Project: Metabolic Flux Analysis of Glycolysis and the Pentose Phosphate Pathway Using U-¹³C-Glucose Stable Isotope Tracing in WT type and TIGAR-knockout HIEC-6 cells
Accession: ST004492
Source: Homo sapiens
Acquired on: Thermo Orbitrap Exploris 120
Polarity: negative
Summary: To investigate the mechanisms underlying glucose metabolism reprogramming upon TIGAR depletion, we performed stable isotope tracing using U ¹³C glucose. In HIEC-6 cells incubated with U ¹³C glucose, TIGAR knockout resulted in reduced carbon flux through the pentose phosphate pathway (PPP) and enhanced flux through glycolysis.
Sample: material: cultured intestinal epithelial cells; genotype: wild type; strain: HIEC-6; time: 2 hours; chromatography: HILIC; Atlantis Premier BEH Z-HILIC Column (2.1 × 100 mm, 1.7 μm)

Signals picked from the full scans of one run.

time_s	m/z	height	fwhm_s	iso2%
148	132.0125	9.5e5	4	-
148	449.1940	8.4e5	2	-
148	224.9067	7.7e5	5	-
148	380.0459	5.4e5	3	-
148	451.1185	4.2e5	3	-
148	283.0027	3.6e5	5	-
148	222.9816	3.5e5	4	-
148	285.9772	2.8e5	4	-
148	262.8804	2.2e5	7	-
148	201.0710	2.0e5	4	-
148	316.8900	1.9e5	6	-
148	283.1639	1.4e6	3	-
148	354.0761	1.4e6	4	35
148	215.0674	7.0e5	5	-
148	100.9336	6.8e5	3	-
148	209.1547	6.1e5	6	-
148	356.0013	5.9e5	4	38
148	377.1227	4.7e5	4	-
148	94.9808	4.6e5	3	-
148	265.0366	3.6e5	5	-
148	125.8747	2.8e5	5	-
148	293.1753	2.5e5	5	-
148	448.1962	2.4e5	2	-
148	196.0285	1.9e5	3	-
148	265.9512	1.8e5	4	-
148	212.0904	1.5e6	5	-
148	157.0367	1.0e6	2	-
148	171.0775	8.4e5	2	-
148	115.9207	4.9e5	4	-
148	476.1434	3.0e5	2	-
148	114.0309	2.7e5	3	-
148	288.0766	2.5e5	4	-
148	99.9258	2.5e5	73	-
148	310.1133	2.1e5	2	-
149	134.8949	1.3e6	1	-
149	117.9287	7.4e5	2	-
149	344.0509	2.9e5	3	-
149	248.0237	2.2e5	5	-
149	427.0713	2.1e5	3	-
149	97.0043	2.8e5	2	-
149	134.8947	1.6e6	17	-
149	168.9894	3.2e5	9	-
149	522.1891	2.2e5	2	-
149	262.9525	2.0e5	4	-
149	356.1591	2.9e5	3	-
149	116.0506	2.4e5	3	-
149	159.0928	2.2e5	4	-
150	331.9535	2.4e5	3	-
150	249.0551	2.3e5	7	-
150	261.0412	2.3e5	3	-
150	159.9391	7.0e5	2	-
150	136.8917	5.2e5	8	-
150	225.0645	3.0e5	4	-
150	285.0853	4.3e5	4	-
151	142.9249	5.2e5	3	-
151	163.8403	3.7e5	4	-
152	159.9392	7.2e5	3	-
152	168.8362	5.1e5	2	-
152	201.0255	4.4e5	1	-
152	165.8373	3.9e5	2	-
152	135.8948	2.0e5	10	-
152	141.0169	1.6e6	2	-
152	170.8332	7.9e5	5	53
152	136.8917	4.9e5	2	-
152	191.9838	4.4e5	3	-
152	304.9790	3.0e5	4	-
153	153.0669	2.1e5	1	-
153	256.0593	3.0e5	3	30
153	147.0676	3.0e5	1	-
153	141.0169	1.7e6	2	-
154	201.0255	4.8e5	11	-
154	146.0459	3.8e5	2	-
154	251.0972	1.4e6	2	4
154	217.1095	4.7e5	2	-
154	132.0125	4.5e5	5	4
154	102.0197	2.1e5	2	-
154	281.1078	1.2e6	2	5
154	289.1306	8.8e5	2	-
154	263.0972	8.5e5	2	6
154	233.0867	7.9e5	2	4
154	100.9336	7.1e5	3	-
154	153.0670	5.9e5	2	-
154	147.0676	4.4e5	2	-
154	168.9893	2.4e5	2	-
154	122.9758	2.3e5	11	-
155	115.9207	3.4e5	3	-
155	209.0238	2.0e5	3	-
155	255.1099	1.3e6	3	-
155	228.0990	7.0e5	2	-
155	191.9838	5.1e5	2	-
156	357.0616	3.8e5	6	-
156	159.9392	6.0e5	2	-
156	168.8362	4.3e5	1	-
156	141.0169	1.9e6	4	-
156	142.9249	3.7e5	1	-
156	311.0296	3.2e5	4	42
156	168.9893	2.9e5	2	-
156	146.9660	2.7e5	13	-
156	190.9860	1.9e5	19	-
156	165.8373	3.5e5	1	-
157	116.0353	5.8e5	3	-
157	159.9392	5.7e5	1	-
157	191.9838	4.7e5	1	-
157	136.8917	4.5e5	2	-
157	304.9791	2.8e5	12	-
157	174.8290	2.8e5	12	-
157	194.9058	1.5e6	2	-
157	172.8302	5.4e5	12	-
158	170.8332	1.0e6	4	-
158	238.9128	3.6e5	11	-
158	168.8362	6.9e5	4	-
158	168.9893	2.5e5	2	-
158	481.9830	1.9e5	14	-
158	163.8403	4.8e5	10	-
158	165.8373	4.7e5	5	-
158	211.9292	3.3e5	16	-
159	141.0169	1.9e6	3	-
159	116.0353	5.5e5	4	-
159	114.9341	2.5e5	11	-
159	172.8320	1.9e5	11	-
159	158.9394	1.4e6	1	-
159	168.9893	2.3e5	2	-
159	194.9058	1.7e6	3	-
159	282.0844	4.2e5	3	-
160	136.8920	5.1e5	3	-
160	148.0438	4.8e5	1	-
161	168.8363	6.1e5	2	-
161	217.0030	7.5e5	1	-
161	136.8917	5.4e5	2	-
162	148.0438	1.4e6	2	2
162	159.9392	5.8e5	4	-
162	151.0612	3.3e5	3	-
162	156.0780	2.2e5	3	-
162	194.9058	1.8e6	1	-
162	236.9528	1.9e5	12	-
162	215.0231	1.8e5	3	-
162	230.0468	7.8e5	4	6
162	276.9147	6.7e5	3	56
162	136.8920	5.4e5	2	-
162	206.0024	2.7e5	4	-
162	414.0333	1.9e5	3	-
162	148.0438	1.4e6	2	6
162	325.0036	4.7e5	4	5
162	319.0768	3.0e5	3	9
162	207.0978	2.7e5	3	-
162	263.9846	2.5e5	4	41
162	324.0058	2.2e5	5	-
162	233.0214	2.0e5	3	-
163	300.9591	2.2e5	4	36
163	134.8947	1.8e6	12	-
163	141.0169	1.8e6	2	-
163	191.9838	5.1e5	17	-
163	142.9249	3.6e5	4	-
163	182.0128	2.8e5	2	-
164	168.8363	6.0e5	3	-
164	159.9392	5.7e5	3	-
164	165.8373	3.6e5	3	-
164	151.0612	3.2e5	2	-
165	141.0169	1.9e6	3	-
165	168.9894	2.6e5	11	-
165	89.0244	1.5e6	1	-
165	182.0129	7.2e5	2	5
165	116.9725	3.8e5	16	-
166	168.8363	5.6e5	2	-
166	160.9358	6.7e5	1	-
166	186.0455	6.0e5	1	-
166	78.9189	3.3e5	1	-
166	100.9336	3.2e5	1	-
167	163.8403	3.0e5	4	-
167	318.0287	2.0e6	2	3
167	146.0823	3.3e5	3	-
167	71.0138	2.6e5	2	-
168	130.0874	8.3e5	2	-
168	193.0620	4.1e5	1	-
168	330.1171	3.2e5	2	-
168	316.1209	2.6e5	2	-
168	187.0485	2.2e5	2	-
168	178.8441	1.7e6	1	-
168	214.7831	6.4e5	4	-
168	262.7282	5.9e5	3	-
168	115.0208	4.8e5	5	-
168	218.7781	2.4e5	4	-
168	214.9461	2.1e5	5	-
168	180.8421	1.8e6	2	-
168	216.7807	5.7e5	4	-
168	212.7857	4.2e5	4	-
168	253.7372	3.7e5	2	-
168	256.7352	3.6e5	3	-
168	207.7898	3.3e5	3	-
168	182.8249	3.1e5	2	-
168	163.8965	3.1e5	3	-
168	165.8944	2.8e5	3	-
168	255.7349	2.7e5	2	-
168	191.0553	2.2e5	4	-
168	190.9325	2.2e5	3	-
168	211.7847	2.1e5	3	-
168	251.7392	2.0e5	2	-
168	192.9305	1.9e5	3	-
169	304.6803	5.1e5	2	-
169	302.6825	4.2e5	2	-
169	209.7875	4.1e5	3	-
169	306.6781	4.0e5	2	-
169	237.9859	2.2e5	4	-
169	179.8443	2.1e5	3	-
169	181.8422	2.0e5	3	-
169	260.7305	9.6e5	3	-
169	258.7329	8.9e5	3	-
169	87.0087	3.6e5	5	-
169	90.0277	1.7e6	3	-
169	134.8948	1.6e6	3	-
169	189.0556	1.4e6	4	3
169	130.0874	8.0e5	2	-
169	193.0620	5.8e5	3	-
169	243.9680	5.3e5	4	-
169	173.9626	3.2e5	5	-
169	130.0510	2.8e5	5	-
169	347.9872	2.0e5	4	-
169	201.0380	1.8e6	3	-
169	202.0788	7.8e5	6	-
169	204.0481	7.5e5	6	-
169	238.9837	3.5e5	5	-
169	201.0709	2.7e5	5	-
170	203.0866	4.9e5	6	-
170	171.0275	5.0e5	5	-
170	71.0138	3.6e5	2	-
170	246.9781	2.0e5	5	-
170	120.0316	2.0e5	10	-
170	80.9168	1.6e6	2	-
170	181.9186	2.5e5	8	-
171	170.8332	6.2e5	2	-
171	204.9652	4.6e5	10	-
171	146.9831	2.5e5	9	-
171	174.0020	2.5e5	8	-
171	205.9631	7.5e5	11	-
171	136.8917	5.5e5	3	-
171	100.9336	4.2e5	6	-
171	267.0656	2.8e5	6	-
171	186.0456	1.2e6	2	-
171	179.0561	6.9e5	2	-
171	171.0275	4.9e5	6	-
172	168.8362	4.4e5	7	-
172	171.9469	4.4e5	7	-
172	276.0773	2.5e5	6	-
172	206.9607	1.9e5	9	-
172	277.0736	1.0e6	5	-
172	136.8917	4.6e5	3	-
172	280.0837	2.1e5	6	-
172	194.9058	1.1e6	2	-
172	130.0874	6.8e5	5	-
172	160.9359	4.2e5	2	-
173	90.0279	5.7e5	1	-
173	160.9355	5.6e5	1	-
173	71.0138	4.7e5	3	-
173	171.9469	3.0e5	3	-
174	187.0420	7.5e5	2	-
174	114.9493	3.2e5	5	-
174	124.9914	2.6e5	2	-
174	103.0401	2.5e5	2	-
174	184.0727	2.2e5	2	-
174	157.0619	2.0e5	6	-
174	113.0244	3.1e5	3	-
174	73.0295	3.0e5	3	-
174	134.8948	1.1e6	1	-
174	242.9602	2.5e5	7	-
174	161.0455	2.0e5	5	-
175	179.0561	1.4e6	5	-
175	367.1053	1.3e6	4	2
175	117.9287	5.4e5	8	-
175	366.1089	3.7e5	5	50
175	221.0529	2.1e5	7	-
175	373.1254	2.1e5	5	-
175	101.0244	2.0e5	6	-
175	71.0139	5.7e5	4	-
175	278.9814	6.9e5	7	-
175	159.9392	3.7e5	2	-
175	80.9168	2.3e5	4	-
175	85.0295	1.9e5	4	-
176	168.9893	2.1e5	2	-
177	304.9782	2.3e5	11	-
177	116.0353	5.3e5	2	-
177	191.9838	5.3e5	5	-
178	159.9392	4.2e5	3	-
178	116.0354	4.7e5	4	-
179	141.0169	2.0e6	6	-
179	160.9358	8.1e5	1	-
179	170.8332	7.2e5	15	-
179	142.9249	2.1e5	8	-
180	116.0717	1.7e6	1	-
180	168.8363	4.4e5	10	-
180	172.8301	3.6e5	15	-
180	114.9493	2.9e5	7	-
181	130.0874	6.2e5	6	-
181	85.0043	3.2e5	20	-
181	128.0353	2.0e5	34	-
181	160.9355	1.0e6	9	-
181	198.0748	8.4e5	2	-
181	144.0666	3.4e5	2	-
181	238.9128	2.6e5	12	-
182	191.9838	5.6e5	6	-
182	159.9392	4.8e5	2	-
182	100.9336	3.7e5	5	-
182	117.9287	5.9e5	2	-
182	255.1326	4.2e5	4	-
182	350.0893	1.2e6	4	-
182	198.0748	8.7e5	4	-
182	326.0449	6.4e5	4	-
182	232.0125	4.7e5	6	33
182	267.0656	4.1e5	5	-
182	289.0704	2.8e5	4	-
182	114.9341	2.8e5	13	-
182	349.0914	2.3e5	5	-
182	226.9765	2.0e5	5	-
182	300.0395	1.9e5	3	-
182	244.9426	1.4e6	5	66
182	136.8920	4.7e5	2	-
182	251.0707	4.6e5	2	-
182	208.9659	4.5e5	5	-
182	233.0104	3.6e5	5	-
182	139.9846	2.7e5	3	-
182	160.0615	2.4e5	3	-
182	432.0921	2.0e5	4	-
183	293.0316	1.1e6	6	-
183	268.9871	5.1e5	5	-
183	251.0209	4.3e5	5	-
183	114.9493	2.6e5	1	-
183	328.0420	2.2e5	4	-
183	141.0169	1.7e6	2	-
183	130.0874	5.9e5	1	-
183	174.0303	2.0e5	6	-
183	253.1445	2.0e5	6	-
183	117.9287	5.8e5	2	-
183	159.9392	4.8e5	5	-
184	292.0337	3.6e5	6	-
184	298.1296	1.9e5	5	-
184	142.9249	2.6e5	6	-
184	146.9660	1.9e5	19	-
185	135.8948	2.5e5	11	-
185	141.0169	1.8e6	3	-
185	130.0874	5.5e5	7	-
185	170.9969	4.5e5	2	-
185	168.9894	2.5e5	8	-
186	118.9183	1.3e6	1	-
186	136.8917	1.0e6	5	-
186	135.8948	3.7e5	4	-
187	251.0707	3.8e5	3	6
187	168.9893	2.6e5	2	-
188	165.8373	4.3e5	3	-
188	160.9359	5.6e5	1	-
188	189.0404	1.9e5	1	-
188	117.9287	8.3e5	2	-
189	163.8403	4.8e5	12	-
189	165.8373	4.7e5	2	-
189	187.8848	2.4e5	5	-
189	154.9474	2.0e5	11	-
189	158.9394	7.5e5	1	-
189	172.9579	7.4e5	1	-
189	189.0405	4.9e5	1	-
189	117.9287	9.9e5	4	-
189	92.0345	7.9e5	2	-
189	314.9302	5.9e5	1	-
189	216.8538	5.0e5	4	-
189	114.9341	4.7e5	1	-
189	272.8832	4.7e5	1	-
189	232.9247	4.2e5	1	-
189	221.0307	4.1e5	1	-
189	161.9136	3.9e5	1	-
189	209.1547	3.2e5	11	-
189	253.0595	2.8e5	1	-
189	298.1296	2.6e5	2	-
189	92.9280	2.5e5	4	-
189	226.0486	2.5e5	1	-
189	119.0350	2.2e5	1	-
189	181.0289	1.8e5	2	-
190	118.9269	2.5e5	6	-
190	317.9768	2.2e5	13	-
190	135.8948	2.1e5	1	-
190	114.0561	1.6e6	2	-
190	191.9838	6.3e5	7	-
190	304.9790	2.0e5	11	-
191	159.9392	4.5e5	1	-
191	130.0874	4.3e5	1	-
191	142.9249	2.9e5	4	-
191	114.9341	2.7e5	1	-
191	190.9860	2.4e5	21	-
191	298.9977	4.2e5	2	-
191	155.0826	2.9e5	2	-
191	165.8373	2.9e5	6	-
192	114.0561	1.9e6	1	-
192	160.9355	9.9e5	5	-
192	170.8332	7.1e5	6	-
192	136.8917	6.0e5	6	-
192	130.0874	4.4e5	1	-
192	85.0043	4.2e5	16	-
192	168.8362	4.1e5	2	-
192	172.8302	3.9e5	7	-
192	218.9583	2.9e5	15	-
192	163.8403	2.7e5	5	-
192	99.9257	2.3e5	2	-
192	159.9392	5.0e5	2	-
192	201.0255	6.8e5	7	-
